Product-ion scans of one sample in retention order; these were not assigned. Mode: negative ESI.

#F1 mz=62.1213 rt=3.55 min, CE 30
61.9870 : 100

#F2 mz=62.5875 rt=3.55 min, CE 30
61.9869 : 100
62.9839 : 2
62.9910 : 1

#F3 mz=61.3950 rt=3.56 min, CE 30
61.3923 : 31
61.3963 : 100
61.4205 : 18
61.5794 : 32
61.8523 : 45

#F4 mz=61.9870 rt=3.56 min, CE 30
61.9870 : 100

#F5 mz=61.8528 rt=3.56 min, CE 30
61.9870 : 100

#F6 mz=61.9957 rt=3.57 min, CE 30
61.9870 : 100

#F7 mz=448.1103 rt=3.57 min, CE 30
61.9870 : 100

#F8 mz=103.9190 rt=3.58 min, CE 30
103.8989 : 1
103.9191 : 100

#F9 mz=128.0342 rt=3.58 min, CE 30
82.0289 : 1
128.0343 : 100

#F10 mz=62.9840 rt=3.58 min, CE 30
62.9841 : 100
62.9910 : 31

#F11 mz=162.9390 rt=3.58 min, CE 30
61.9871 : 100
116.9198 : 12

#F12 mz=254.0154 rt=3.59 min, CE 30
61.9871 : 100
115.9196 : 1
161.9130 : 5
173.0088 : 1

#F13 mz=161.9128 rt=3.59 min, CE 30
61.9871 : 2
115.9196 : 100
161.9128 : 31

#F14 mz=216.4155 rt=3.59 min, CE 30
61.9875 : 23
69.8876 : 19
81.0116 : 18
124.8904 : 100
144.8738 : 19
188.8938 : 87

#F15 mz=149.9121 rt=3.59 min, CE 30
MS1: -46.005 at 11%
61.9871 : 1
103.9191 : 100

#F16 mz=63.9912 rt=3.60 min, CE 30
63.9913 : 100

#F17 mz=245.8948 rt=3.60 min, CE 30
61.9871 : 100
63.9914 : 2
153.9077 : 2
199.9014 : 42
245.8950 : 38

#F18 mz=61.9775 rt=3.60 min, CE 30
61.9870 : 100

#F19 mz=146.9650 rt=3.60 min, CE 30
61.9871 : 100

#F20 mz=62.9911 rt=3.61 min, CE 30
62.9841 : 100
62.9909 : 30

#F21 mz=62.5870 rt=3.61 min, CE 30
61.9869 : 100
62.9839 : 2
62.9910 : 1

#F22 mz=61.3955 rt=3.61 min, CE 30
61.3942 : 100
61.4205 : 14
61.5802 : 21
61.5904 : 14
61.8529 : 91

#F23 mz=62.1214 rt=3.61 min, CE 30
61.9870 : 100

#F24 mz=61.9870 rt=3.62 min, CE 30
61.9870 : 100

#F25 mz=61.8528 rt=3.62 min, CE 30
61.9870 : 100

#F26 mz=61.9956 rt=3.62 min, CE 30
61.9870 : 100

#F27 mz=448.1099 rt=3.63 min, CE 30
61.9870 : 100

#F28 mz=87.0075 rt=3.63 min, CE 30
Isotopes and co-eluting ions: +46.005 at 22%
58.0515 : 10
67.0539 : 9
76.9500 : 10
76.9923 : 10
87.0073 : 100

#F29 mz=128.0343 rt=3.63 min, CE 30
84.0438 : 1
128.0343 : 100

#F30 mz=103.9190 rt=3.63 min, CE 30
103.9191 : 100

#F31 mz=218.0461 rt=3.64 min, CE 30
88.0394 : 100
124.1601 : 15
146.0815 : 38
193.1205 : 17

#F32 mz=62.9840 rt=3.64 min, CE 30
62.9841 : 100
62.9909 : 30

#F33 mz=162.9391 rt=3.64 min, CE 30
61.9870 : 100
116.9197 : 9

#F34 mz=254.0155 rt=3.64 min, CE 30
61.9871 : 100
115.9198 : 1
161.9130 : 4
173.0087 : 1

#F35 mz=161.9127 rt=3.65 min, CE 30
61.9871 : 2
115.9196 : 100
161.9128 : 31

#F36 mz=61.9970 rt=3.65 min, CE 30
61.9870 : 100

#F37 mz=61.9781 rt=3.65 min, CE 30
61.9870 : 100

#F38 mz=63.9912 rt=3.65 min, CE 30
63.9913 : 100

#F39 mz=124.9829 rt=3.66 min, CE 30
57.1167 : 7
61.9871 : 100
79.5591 : 8
81.4773 : 8

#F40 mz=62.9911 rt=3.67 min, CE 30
62.9841 : 100
62.9910 : 31

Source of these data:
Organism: Arabidopsis thaliana
MS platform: Thermo Q Exactive HF hybrid Orbitrap
Material: plant tissue
Method: HILIC amide, negative mode
Project: Arabidopsis Nit1 knockout metabolomics
